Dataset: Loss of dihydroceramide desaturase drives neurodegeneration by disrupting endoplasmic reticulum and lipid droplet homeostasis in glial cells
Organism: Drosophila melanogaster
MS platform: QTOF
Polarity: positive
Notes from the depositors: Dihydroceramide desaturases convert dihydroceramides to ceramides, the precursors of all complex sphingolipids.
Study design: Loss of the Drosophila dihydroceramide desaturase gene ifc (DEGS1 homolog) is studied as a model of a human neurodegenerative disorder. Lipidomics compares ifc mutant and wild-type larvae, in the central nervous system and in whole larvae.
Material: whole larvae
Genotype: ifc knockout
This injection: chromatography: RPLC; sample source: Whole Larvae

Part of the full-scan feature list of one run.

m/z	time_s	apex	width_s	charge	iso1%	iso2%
457.401	291	3.2e5	6	1	29	4
400.343	292	1.2e6	7	1	25	3
551.396	298	1.0e4	6	2	55	-
529.383	303	1.2e4	6	2	58	-
546.400	305	1.2e4	7	1	35	10
507.370	306	1.6e4	6	2	56	-
454.293	307	9.8e3	6	1	28	5
485.356	310	1.9e4	6	2	56	-
502.374	311	1.4e4	6	1	31	-
496.341	315	2.3e5	6	1	25	4
463.344	315	1.9e4	6	2	53	-
908.651	315	1.5e4	6	1	48	16
458.348	316	1.4e4	7	1	30	7
328.321	317	1.2e4	6	1	25	-
522.356	317	6.1e4	6	1	29	5
426.359	319	5.4e5	7	1	30	4
864.625	319	2.1e4	6	1	42	14
441.330	319	1.6e4	6	2	51	-
414.322	322	1.3e4	7	1	28	-
820.599	325	2.5e4	6	1	44	14
776.573	329	3.6e4	6	1	41	11
454.294	332	1.3e5	6	1	23	4
732.547	334	4.5e4	5	1	41	10
480.309	337	1.9e4	6	1	31	7
688.521	340	5.7e4	5	1	36	10
522.356	342	1.4e5	6	1	29	5
644.495	345	6.1e4	5	1	34	8
600.468	351	6.2e4	5	1	33	7
556.442	358	6.1e4	6	1	32	7
386.290	359	1.3e4	6	1	28	-
439.390	359	3.9e4	6	1	29	5
480.309	361	6.5e4	6	1	25	5
512.416	364	5.7e4	6	1	28	6
543.343	364	2.8e4	6	-	-	-
502.318	365	3.5e5	6	1	31	5
485.291	365	1.7e5	5	1	30	5
586.411	365	1.6e5	6	1	36	7
572.395	365	8.9e4	6	1	36	9
529.328	365	7.2e4	5	1	30	6
558.379	365	4.3e4	6	1	35	9
507.272	365	3.5e4	6	1	31	7
544.359	365	2.0e4	6	1	30	9
189.112	365	1.1e4	6	-	-	-
523.246	366	4.4e4	6	1	34	12
337.201	366	1.4e4	5	1	21	-
468.390	371	5.6e4	6	1	25	5
424.364	377	6.1e4	6	1	24	-
429.319	377	9.8e3	5	1	24	-
380.338	384	8.5e4	6	1	22	4
363.311	384	2.7e4	6	1	25	5
385.293	385	1.9e4	6	1	25	4
412.306	391	1.2e4	6	-	-	-
336.311	392	7.6e4	6	1	20	3
319.285	392	3.5e4	6	1	20	3
341.266	392	1.1e4	6	1	28	-
297.241	398	1.2e4	6	1	18	-
275.258	399	2.7e4	5	1	20	3
292.285	399	1.6e4	6	1	21	-
428.374	424	1.5e5	7	1	25	5
511.318	435	1.3e4	6	1	31	11
524.371	454	9.9e3	7	1	32	-
804.604	458	1.2e4	6	1	47	14
659.287	459	1.1e4	5	1	36	8
654.332	460	7.5e4	5	1	34	7
738.426	460	3.8e4	6	1	44	12
637.305	460	2.2e4	5	1	35	8
724.410	460	1.5e4	6	1	43	14
681.342	460	1.0e4	5	1	42	10
760.578	464	1.6e4	6	1	44	11
716.552	471	1.8e4	6	1	40	13
672.525	478	1.8e4	6	1	39	10
628.499	485	1.8e4	6	1	36	10
584.473	493	1.8e4	6	1	33	7
540.447	501	1.6e4	6	1	34	7
496.421	510	1.4e4	6	1	31	8
353.267	518	1.1e4	5	1	24	-
691.529	518	1.0e4	4	1	41	12
452.395	519	1.5e4	6	1	25	7
408.369	529	1.8e4	6	1	24	-
364.342	540	1.7e4	6	1	24	-
554.176	552	1.0e4	6	1	54	39
456.405	565	4.2e4	8	1	29	6
1598.554	626	1.7e4	8	2	146	-
746.595	663	1.2e4	6	-	-	-
747.593	664	5.4e4	6	1	44	11
741.639	664	1.4e4	5	-	-	-
763.566	664	9.7e3	6	1	45	21
742.637	664	6.0e4	5	1	42	12
85.101	664	1.1e4	656	-	-	-
739.605	664	1.0e4	7	1	45	-
381.298	665	3.6e4	7	-	-	-
376.342	665	2.4e4	6	1	24	-
359.316	665	2.2e4	6	1	25	5
628.194	681	1.1e4	6	1	52	40
648.460	694	9.9e3	9	1	42	11
674.476	726	2.1e4	7	1	43	11
674.475	741	2.5e4	7	1	39	10
621.310	746	1.5e4	6	1	39	-
722.432	747	9.8e4	6	1	42	11
708.415	747	3.9e4	6	1	41	11
638.337	747	2.2e4	6	1	36	7
643.292	747	1.9e4	6	1	32	9
659.266	747	1.0e4	6	1	39	15
650.476	762	7.9e4	7	1	37	8
338.342	776	1.1e5	7	1	23	3
676.492	780	1.3e5	15	1	37	8
492.403	789	1.1e4	7	1	33	-
608.429	791	1.0e4	6	1	37	10
521.456	799	2.4e4	6	1	36	8
803.467	800	1.0e4	6	1	44	15
724.489	804	2.0e4	8	1	42	11
676.492	805	2.2e5	7	1	39	8
698.473	805	2.5e4	6	1	40	11
702.508	805	1.7e5	8	1	41	9
664.491	813	2.4e4	6	1	37	11
829.484	815	2.9e4	6	1	47	14
807.502	815	2.7e4	7	1	41	13
547.472	815	5.8e4	6	1	40	8
824.528	815	3.3e4	6	1	46	13
634.444	818	1.1e4	15	1	41	-
702.508	819	3.6e5	7	1	44	9
724.489	819	5.3e4	7	1	41	11
740.463	819	9.6e3	7	1	48	19
89.115	826	4.0e4	689	-	-	-
690.507	828	4.9e4	8	1	41	11
728.523	833	1.1e5	16	1	42	11
634.444	833	1.4e4	7	1	39	8
750.504	834	1.4e4	13	1	43	12
573.488	836	3.9e4	6	1	38	9
833.518	836	2.6e4	6	1	45	15
503.371	836	1.7e4	7	1	38	-
519.345	836	9.9e3	8	1	34	-
850.544	836	3.9e4	6	1	47	12
855.499	836	2.6e4	6	1	51	14
547.472	841	1.0e4	7	1	46	13
736.512	841	9.8e3	6	1	45	-
776.520	848	2.5e4	6	1	49	12
754.539	848	2.4e5	7	1	43	10
519.344	849	9.9e3	8	1	35	-
503.371	849	1.6e4	7	1	38	-
716.522	850	3.0e4	9	1	47	11
130.109	851	4.5e4	332	-	-	-
690.506	852	1.1e4	9	1	50	-
678.508	861	1.9e5	7	1	36	9
686.475	861	1.5e4	7	1	40	12
700.489	861	2.1e4	7	1	45	-
762.528	861	9.7e3	6	1	52	-
859.533	863	1.4e4	6	1	50	16
876.560	863	2.5e4	6	1	52	16
599.503	863	2.1e4	6	1	46	11
881.515	863	1.7e4	6	1	51	16
529.386	865	1.0e4	7	1	34	12
102.177	868	2.5e5	644	-	-	-
780.554	868	7.8e4	8	1	46	12
479.371	870	3.3e4	4	1	28	5
802.535	870	1.2e4	7	1	49	13
495.345	870	9.9e3	4	1	31	12
474.415	872	1.3e4	6	1	30	9
784.509	873	1.5e4	7	1	46	15
726.506	873	5.7e5	9	1	42	9
742.479	873	8.7e4	9	1	42	17
712.492	874	6.8e4	6	1	42	11
704.524	874	7.1e6	7	1	43	10
1408.038	875	5.4e4	5	1	81	34
1430.020	875	2.7e4	6	1	101	39
1078.263	875	2.1e4	6	2	136	-
715.513	875	1.7e4	7	2	87	-
727.007	875	3.1e4	8	-	-	-
794.492	877	3.2e4	10	1	43	11
762.575	878	1.8e4	11	1	49	18
811.481	878	1.3e4	10	1	46	-
130.109	881	4.0e4	6	1	7	-
837.496	884	1.1e4	3	1	48	15
820.508	885	3.0e4	4	1	46	12
753.023	885	3.1e4	13	-	-	-
1118.791	886	9.7e3	11	-	-	-
1117.286	886	2.3e4	10	2	131	-
1482.552	887	1.5e4	7	2	267	-
1471.556	887	1.8e4	7	2	118	-
742.031	887	1.8e4	10	1	19	-
1482.051	888	3.5e4	8	1	113	47
730.542	888	1.1e7	11	1	59	14
1460.071	888	1.8e5	6	1	89	39
741.529	889	1.9e4	10	-	-	-
1471.053	889	1.0e4	7	-	-	-
826.544	889	2.1e4	6	1	50	14
549.488	890	6.8e4	6	1	41	8
809.517	890	2.6e4	6	1	45	14
692.523	892	1.8e4	11	1	39	11
768.495	893	8.0e4	16	1	44	16
752.522	894	6.3e5	15	1	45	10
738.507	894	3.0e4	6	1	49	-
465.394	894	1.7e4	6	1	33	6
257.212	894	1.4e4	6	1	14	-
500.432	895	6.9e4	6	1	31	6
742.536	895	1.8e4	15	1	36	-
505.387	895	5.4e4	5	1	31	7
521.361	896	1.3e4	6	1	34	13
788.591	896	1.9e4	18	1	53	-
734.497	899	1.5e4	6	1	39	14
704.524	900	3.9e5	7	1	45	10
726.505	900	4.5e4	7	1	36	12
575.504	900	8.7e4	13	1	39	8
852.560	900	5.1e4	13	1	48	14
857.515	901	2.7e4	8	1	49	13
662.477	901	3.4e5	7	1	40	8
102.177	901	2.0e5	15	-	-	-
684.458	901	4.8e4	6	1	37	10
521.456	901	9.8e3	6	1	35	16
744.554	902	2.3e4	6	1	51	14
505.386	904	3.5e4	10	1	33	7
692.522	905	1.9e4	7	1	41	11
846.523	905	1.4e4	8	1	51	17
781.545	905	1.1e4	9	-	-	-
778.538	906	5.1e5	9	1	49	11
794.510	906	6.2e4	9	1	44	19
779.038	906	1.9e4	6	-	-	-
768.552	906	1.5e4	8	-	-	-
465.394	906	1.8e4	7	1	34	-
756.556	907	8.5e6	8	1	51	12
500.431	907	6.1e4	7	1	33	6
1512.100	907	5.1e4	5	1	90	43
835.533	907	3.7e4	13	1	52	-
257.211	907	2.6e4	6	1	17	-
1156.309	907	1.1e4	5	2	141	-
1534.081	907	1.0e4	5	1	104	49
758.694	908	6.9e4	6	-	-	-
814.607	908	1.9e4	10	1	59	16
760.515	910	1.4e5	6	1	44	11
782.495	910	1.5e4	6	1	48	13
738.528	913	1.8e4	6	1	42	-
549.488	913	2.5e4	6	1	38	9
1444.036	913	1.2e4	6	1	84	40
726.447	913	1.1e4	8	1	42	19
789.611	914	1.4e4	8	1	48	14
688.492	914	1.3e6	6	1	40	9
710.474	914	1.1e5	7	1	37	9
1375.975	914	2.8e4	5	1	81	34
547.472	914	2.5e4	6	1	37	-
509.420	914	1.2e4	6	1	32	7
491.410	915	6.0e4	6	1	31	-
526.448	915	4.1e5	6	1	36	6
283.227	915	8.5e4	6	1	18	-
531.403	916	2.4e5	7	-	-	-
635.512	916	3.7e4	6	1	41	8
718.540	918	5.5e5	6	1	44	10
878.576	918	1.0e5	6	1	46	13
601.519	918	9.4e4	6	1	41	9
861.549	918	6.3e4	6	1	45	14
883.531	919	3.9e4	6	1	50	14
740.520	919	4.0e4	7	1	42	12
770.569	920	1.6e4	6	1	42	12
488.431	920	1.4e4	6	1	34	-
493.387	920	3.4e4	5	1	31	6
764.544	923	1.6e4	13	1	47	-
575.503	923	1.4e4	14	1	46	10
820.525	924	2.3e4	6	1	45	20
804.552	925	2.2e5	6	1	47	12
662.475	925	1.2e4	6	1	40	12
782.571	926	1.9e6	11	1	48	13
491.410	927	7.6e4	7	1	32	7
808.510	927	1.6e4	6	1	46	13
516.426	927	1.4e4	29	-	-	-
531.403	928	4.6e5	7	1	35	6
786.529	928	1.0e5	6	1	44	11
547.376	928	8.9e4	8	1	34	12
509.420	928	2.0e4	6	1	34	9
610.542	928	1.5e4	7	1	42	14
526.448	928	5.1e5	6	1	35	6
283.227	928	1.4e5	6	1	18	2
1039.815	928	2.5e4	6	1	67	23
484.472	929	1.1e4	5	1	37	8
744.555	930	3.9e5	9	1	48	11
766.536	930	3.6e4	10	1	44	13
714.508	933	1.2e6	6	1	40	10
736.490	933	1.4e5	6	1	41	10
1428.006	933	2.0e4	4	1	84	37
752.462	933	1.7e4	5	1	48	18
573.488	933	1.7e4	6	1	40	-
815.627	933	1.4e4	7	1	52	15
1449.987	933	9.6e3	5	1	97	39
379.336	934	1.7e4	5	1	31	-
696.538	935	2.1e4	5	1	46	11
758.471	935	1.6e4	9	1	43	11
674.556	935	9.9e3	5	1	45	12
491.410	938	6.1e4	6	1	32	7
479.410	938	1.2e4	6	1	34	9
519.402	939	8.1e4	7	1	29	7
514.447	939	4.5e4	6	1	34	-
509.420	939	1.4e4	7	1	33	7
535.376	939	1.4e4	8	-	-	-
1027.814	939	1.1e4	6	1	66	29
283.227	940	9.5e4	6	1	18	-
790.559	940	1.4e4	6	1	41	-
531.403	940	4.4e5	7	1	34	7
526.447	940	2.4e5	6	1	32	6
547.376	940	7.5e4	9	1	32	13
610.541	940	1.3e4	6	1	42	-
130.109	941	5.6e4	19	1	6	-
1039.815	941	4.0e4	6	1	67	25
85.101	941	1.2e4	46	-	-	-
676.491	943	1.5e4	6	1	42	11
102.177	945	2.5e5	47	-	-	-
706.539	948	1.2e5	6	1	40	10
728.520	948	2.4e4	5	1	39	-
792.551	948	1.4e4	5	1	48	14
770.570	948	6.8e4	7	1	45	13
740.524	950	2.5e5	6	1	41	10
762.505	950	4.6e4	7	1	44	11
784.486	951	1.2e4	7	1	46	-
479.410	951	1.2e4	6	1	36	8
519.403	951	1.6e5	5	1	30	6
514.447	951	4.1e4	6	1	34	-
535.376	951	3.7e4	6	1	31	13
271.227	951	1.4e4	6	1	17	-
1015.815	951	1.3e4	4	1	74	27
457.462	952	9.6e3	6	1	33	8
839.512	954	1.2e4	4	1	47	12
822.523	955	2.8e4	11	1	45	12
702.507	955	2.1e4	11	1	44	-
755.038	955	3.2e4	10	-	-	-
743.545	958	2.7e4	8	2	90	-
732.558	959	1.0e7	8	1	57	13
1464.102	959	1.4e5	5	1	88	40
1486.082	959	4.1e4	7	1	114	46
1486.584	959	1.9e4	6	2	247	-
1120.310	960	2.8e4	8	2	145	-
770.510	962	7.9e4	11	1	43	17
754.537	962	6.5e5	10	1	46	11
790.607	962	1.6e4	12	-	-	-
522.597	963	1.1e4	9	1	41	-
102.177	964	1.5e5	3	-	-	-
507.402	964	1.0e5	3	1	32	6
502.447	964	9.6e4	5	1	30	6
467.410	964	3.9e4	5	1	33	7
523.376	964	1.5e4	3	1	37	12
285.243	964	1.3e4	4	1	19	-
257.211	964	1.3e4	5	1	17	-
991.814	964	1.2e4	3	1	63	20
767.544	964	1.4e4	4	2	96	-
577.519	966	2.5e4	7	1	37	8
1490.115	966	1.6e4	6	1	90	43
1516.134	968	1.5e5	6	1	92	42
770.062	968	1.9e4	12	2	63	-
1528.620	968	1.4e4	10	1	33	-
758.573	969	1.1e7	13	1	64	16
1538.113	970	3.2e4	11	1	124	-
769.560	970	1.9e4	14	1	61	-
1538.615	970	1.7e4	9	1	67	16
1159.333	971	2.3e4	12	2	142	-
720.554	973	1.6e4	12	1	42	14
781.054	974	3.0e4	14	-	-	-
849.542	974	1.1e4	10	1	30	-
603.535	975	2.2e4	6	1	44	11
880.591	975	1.3e4	6	1	52	16
762.529	976	2.7e4	7	1	45	12
848.539	976	2.4e4	10	-	-	-
796.526	977	7.5e4	16	1	44	17
816.623	977	1.7e4	16	1	54	19
780.553	978	6.0e5	16	1	46	11
102.177	979	1.7e5	8	-	-	-
533.419	980	2.6e5	4	1	31	6
549.392	980	4.3e4	5	1	37	13
493.426	981	8.0e4	5	1	32	7
1043.846	981	1.7e4	4	1	66	25
528.464	981	3.5e5	5	1	32	6
285.243	981	4.3e4	5	1	20	-
511.436	981	1.4e4	6	1	38	11
712.489	982	8.1e4	7	1	40	10
283.227	982	3.2e4	6	1	19	-
651.567	982	1.7e4	18	1	41	14
549.488	982	2.7e4	6	1	38	-
690.508	983	1.3e6	6	1	40	9
1380.006	983	2.2e4	5	1	85	35
791.627	983	1.3e4	8	1	52	16
1474.084	984	2.4e4	5	1	93	42
784.588	984	7.8e6	7	1	51	13
786.730	984	7.0e4	4	-	-	-
788.547	985	2.9e5	6	1	46	11
1568.162	985	2.8e4	5	1	99	48
577.519	985	1.3e4	6	1	44	10
766.559	985	1.0e4	7	1	49	-
810.526	986	2.2e4	7	1	43	14
842.638	986	1.8e4	8	1	55	-
806.569	987	3.2e5	10	1	49	12
822.541	987	4.2e4	9	1	44	19
638.608	988	1.7e4	10	1	41	12
738.505	992	1.5e5	13	1	42	10
554.478	992	6.7e4	6	1	34	8
575.503	992	2.9e4	7	1	41	-
817.643	992	2.1e4	13	1	45	-
1454.019	992	1.3e4	10	1	101	44
716.524	992	2.2e6	7	1	43	10
493.426	992	1.3e5	6	1	33	6
1432.038	992	4.8e4	5	1	85	37
803.627	992	1.1e4	12	-	-	-
285.243	993	1.4e5	6	1	19	2
511.436	993	3.2e4	6	1	32	7
528.464	993	4.7e5	6	1	35	6
283.227	994	2.9e4	6	1	24	-
